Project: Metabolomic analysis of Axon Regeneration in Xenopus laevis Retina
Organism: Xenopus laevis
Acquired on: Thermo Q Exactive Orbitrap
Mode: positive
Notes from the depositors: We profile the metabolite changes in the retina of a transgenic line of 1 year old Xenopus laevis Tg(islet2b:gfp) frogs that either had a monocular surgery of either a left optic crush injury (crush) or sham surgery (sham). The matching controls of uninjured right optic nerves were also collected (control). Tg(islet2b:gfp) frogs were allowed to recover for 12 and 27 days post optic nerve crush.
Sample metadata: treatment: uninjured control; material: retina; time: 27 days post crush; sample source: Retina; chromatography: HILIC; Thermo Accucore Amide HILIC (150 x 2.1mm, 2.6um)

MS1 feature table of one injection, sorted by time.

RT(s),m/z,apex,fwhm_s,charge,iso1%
248,269.0871,6.2e5,19,1,13
248,760.5829,3.7e5,20,1,50
248,732.5515,3.6e5,19,1,44
248,115.1229,3.1e5,20,-,-
248,528.2972,2.6e5,20,1,14
248,524.3695,2.4e5,19,-,-
248,834.5982,2.1e5,12,-,-
248,69.0453,2.0e5,62,-,-
248,878.5663,1.9e5,21,1,46
248,807.5702,1.9e5,21,1,32
248,149.0818,1.4e5,41,-,-
248,186.1483,1.1e5,20,-,-
249,500.2754,4.4e5,19,1,31
249,324.1500,3.3e5,18,-,-
249,205.0788,3.1e5,20,-,-
249,182.1032,3.0e5,16,-,-
249,143.1175,2.2e5,22,-,-
249,166.0719,1.7e5,21,-,-
249,300.2007,1.7e5,14,-,-
249,337.2393,1.6e5,14,-,-
249,317.2788,1.6e5,15,-,-
249,832.5823,1.5e5,12,-,-
249,758.5669,1.4e5,12,1,45
249,480.3069,1.4e5,19,-,-
249,271.2734,1.2e5,20,-,-
249,880.5824,1.1e5,12,-,-
250,71.0245,5.2e5,43,-,-
250,124.0966,1.6e5,20,-,-
251,138.1217,4.3e5,26,-,-
251,114.0662,3.0e5,60,-,-
251,170.1283,2.9e5,14,-,-
251,159.1124,1.8e5,12,-,-
251,77.0714,1.4e5,51,-,-
252,210.1329,6.9e5,4,-,-
252,572.2867,3.2e5,15,-,-
252,154.0719,2.0e5,21,-,-
252,79.0295,1.5e5,52,-,-
253,97.0762,9.6e5,20,-,-
253,280.0957,2.3e5,34,-,-
253,99.0919,2.1e5,20,-,-
253,127.0864,1.4e5,31,-,-
253,103.0948,1.4e5,40,-,-
253,124.0868,1.2e5,42,-,-
253,804.5509,1.2e5,22,-,-
253,178.1432,1.1e5,8,-,-
254,84.0578,7.2e5,17,-,-
254,82.0485,5.9e5,15,-,-
254,136.0502,3.4e5,55,-,-
254,67.0296,1.4e5,51,-,-
254,87.0556,1.3e5,31,-,-
255,295.1279,8.0e5,12,1,17
255,246.2055,7.7e5,13,1,14
255,332.3299,5.8e5,14,-,-
255,141.1018,4.4e5,30,-,-
255,182.1283,3.4e5,13,-,-
255,210.1091,2.7e5,9,-,-
255,160.1327,2.1e5,12,-,-
255,158.1171,1.8e5,20,-,-
255,198.0971,1.6e5,27,-,-
255,572.2967,1.6e5,13,-,-
255,576.4088,1.4e5,14,-,-
255,532.3826,1.4e5,13,-,-
255,620.4348,1.3e5,14,1,42
255,167.1174,1.2e5,15,-,-
255,257.3023,1.2e5,12,-,-
255,542.2861,1.1e5,8,-,-
255,79.0421,1.1e5,50,-,-
256,86.0968,9.8e5,17,-,-
256,626.3908,4.7e5,8,-,-
256,304.2988,4.5e5,14,-,-
256,580.4066,1.7e5,10,-,-
256,144.1379,1.6e5,21,-,-
256,552.3752,1.3e5,6,-,-
256,314.3042,1.1e5,7,-,-
258,72.0813,6.3e5,35,-,-
258,427.2444,1.2e5,6,-,-
260,244.0920,1.3e5,4,-,-
262,125.1071,1.0e6,38,1,8
262,155.0867,9.1e5,8,1,5
262,254.1589,7.7e5,5,1,16
262,117.1134,7.3e5,9,-,-
262,168.1126,5.2e5,21,-,-
262,298.3094,4.7e5,5,1,17
262,168.1257,4.2e5,16,-,-
262,300.3251,2.9e5,5,-,-
262,296.2090,2.7e5,10,-,-
262,139.1226,2.6e5,21,-,-
262,115.0865,2.5e5,30,-,-
262,155.1174,2.4e5,28,-,-
262,130.1224,1.7e5,31,-,-
262,153.1018,1.7e5,23,-,-
262,322.2399,1.6e5,13,-,-
262,344.2267,1.5e5,20,-,-
262,246.1692,1.5e5,5,-,-
262,224.1750,1.4e5,12,-,-
262,256.1746,1.4e5,52,-,-
262,212.1517,1.4e5,6,-,-
262,627.3944,1.3e5,16,-,-
262,154.0930,1.2e5,6,-,-
263,129.1020,9.2e5,35,-,-
263,256.2990,7.1e5,5,-,-
263,146.1171,2.9e5,4,-,-
263,318.2911,2.4e5,5,1,18
263,360.3610,1.9e5,5,-,-
263,286.3368,1.7e5,5,-,-
263,388.2527,1.6e5,5,-,-
263,432.2790,1.4e5,7,-,-
263,109.0761,1.4e5,32,-,-
263,305.3021,1.2e5,6,-,-
264,84.0578,6.0e5,6,-,-
266,91.1135,6.1e5,28,-,-
266,96.0640,6.0e5,31,-,-
266,120.0555,2.7e5,53,-,-
266,96.0559,2.7e5,53,-,-
266,124.0967,1.9e5,34,-,-
266,420.3304,1.2e5,36,-,-
267,95.0242,5.2e5,52,1,7
267,101.0711,3.3e5,53,-,-
267,122.0810,2.5e5,35,-,-
267,100.0395,2.3e5,54,-,-
268,103.1312,3.5e5,18,-,-
268,84.0811,1.6e5,54,-,-
269,100.0871,7.6e5,12,-,-
269,84.0578,6.1e5,9,-,-
269,94.0654,3.9e5,27,-,-
269,83.0565,2.2e5,8,-,-
269,199.0006,1.5e5,37,-,-
269,165.0504,1.4e5,12,-,-
269,164.0913,1.1e5,20,-,-
270,222.1693,6.1e5,35,-,-
270,205.0966,4.0e5,9,-,-
270,195.1222,2.9e5,59,-,-
270,278.0662,2.9e5,12,-,-
270,225.0713,2.1e5,15,-,-
270,212.1372,1.8e5,19,-,-
270,243.1822,1.3e5,10,-,-
270,212.9854,1.3e5,20,-,-
271,83.0680,1.3e5,7,-,-
271,83.0532,1.2e5,7,-,-
272,83.0564,2.4e5,9,-,-
272,206.1019,1.4e5,31,-,-
273,80.0499,2.1e5,49,-,-
274,196.0033,9.5e5,21,1,5
274,244.0920,4.5e5,17,-,-
274,131.0812,4.3e5,20,-,-
274,521.3334,3.8e5,14,1,18
274,181.0279,3.6e5,25,-,-
274,157.0967,3.6e5,15,-,-
274,352.1812,3.3e5,20,-,-
274,485.3568,3.1e5,14,1,26
274,222.0543,3.0e5,23,-,-
274,237.0297,2.5e5,21,-,-
274,160.0964,2.3e5,28,-,-
274,169.1330,1.9e5,20,-,-
274,139.0862,1.8e5,25,-,-
274,200.0224,1.7e5,24,-,-
274,170.1228,1.4e5,14,-,-
274,171.1123,1.3e5,13,-,-
274,256.0242,1.3e5,20,-,-
274,441.3307,1.2e5,14,1,31
274,125.0708,1.1e5,26,-,-
275,208.1173,4.5e5,19,-,-
276,178.1069,2.3e5,30,-,-
277,308.2420,3.1e5,52,-,-
277,251.1845,2.8e5,55,-,-
277,88.1124,1.7e5,58,-,-
277,75.0939,1.1e5,26,-,-
278,241.0487,1.0e6,22,-,-
278,79.9901,9.0e5,13,-,-
278,205.0966,8.9e5,7,-,-
278,97.0762,8.6e5,25,-,-
278,100.0871,8.0e5,4,-,-
278,90.0916,7.5e5,38,-,-
278,196.1439,3.1e5,14,-,-
278,85.0764,3.0e5,8,-,-
278,167.0892,2.4e5,13,-,-
278,208.1438,2.2e5,9,-,-
278,143.0811,1.6e5,44,-,-
278,183.1617,1.6e5,8,-,-
278,302.1952,1.5e5,10,-,-
278,193.1330,1.5e5,49,-,-
278,319.1352,1.4e5,8,-,-
278,358.2058,1.3e5,8,-,-
278,134.0809,1.3e5,36,-,-
280,122.0963,2.6e5,58,-,-
282,116.1069,5.6e5,36,1,8
282,284.0979,1.8e5,13,-,-
282,98.0432,1.2e5,53,-,-
285,105.1041,6.6e5,6,1,8
285,120.0807,1.8e5,23,-,-
285,83.0687,1.1e5,4,-,-
286,212.1486,4.7e5,62,-,-
286,208.1173,3.7e5,7,-,-
286,83.0563,2.0e5,13,-,-
286,207.1122,1.3e5,20,-,-
287,71.0245,2.9e5,13,-,-
287,104.0950,1.4e5,14,-,-
289,82.0656,1.2e5,30,-,-
290,136.1118,1.6e5,47,-,-
290,210.1693,1.2e5,49,-,-
